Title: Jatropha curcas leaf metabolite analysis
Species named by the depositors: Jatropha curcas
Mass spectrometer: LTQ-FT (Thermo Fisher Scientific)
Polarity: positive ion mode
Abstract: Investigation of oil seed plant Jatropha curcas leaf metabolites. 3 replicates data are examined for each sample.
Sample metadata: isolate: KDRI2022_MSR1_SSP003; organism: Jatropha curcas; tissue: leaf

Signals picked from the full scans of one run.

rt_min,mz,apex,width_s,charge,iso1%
21.73,305.136,5.9e3,18,-,-
21.73,382.029,5.6e3,13,-,-
21.73,529.159,5.0e3,10,-,-
21.73,415.198,4.8e3,23,-,-
21.73,467.184,2.8e3,10,-,-
21.73,272.191,2.8e3,20,-,-
21.82,379.038,1.4e4,7,-,-
21.87,381.036,1.0e4,18,-,-
21.87,609.238,3.5e3,31,1,50
21.87,832.398,3.3e3,33,-,-
21.87,378.018,2.8e3,24,-,-
21.90,621.117,4.3e3,18,1,50
21.92,307.994,1.5e4,740,-,-
21.92,599.137,6.6e3,15,1,35
21.92,305.142,6.3e3,31,-,-
21.92,382.029,6.2e3,15,-,-
21.92,415.198,5.3e3,18,-,-
21.92,391.285,3.4e3,20,-,-
21.92,683.114,3.3e3,12,-,-
21.92,360.084,3.2e3,8,-,-
21.92,370.583,3.0e3,10,-,-
21.95,271.188,1.8e4,36,-,-
21.95,553.596,1.5e4,12,3,50
21.95,370.592,1.5e4,10,2,48
21.95,304.634,8.9e3,31,-,-
21.95,540.947,8.1e3,30,-,-
21.95,704.129,8.0e3,10,-,-
21.95,289.576,7.2e3,10,-,-
21.95,377.032,6.7e3,229,-,-
21.95,810.439,6.6e3,23,1,38
21.95,601.108,6.5e3,12,-,-
21.95,309.004,6.4e3,23,-,-
21.95,663.103,6.2e3,12,-,-
21.95,305.136,6.1e3,15,-,-
21.95,405.208,5.5e3,21,-,-
21.95,909.209,5.1e3,12,-,-
21.95,1187.426,4.6e3,12,-,-
21.95,289.578,4.0e3,8,-,-
21.95,289.574,3.5e3,7,-,-
21.95,492.339,3.0e3,25,-,-
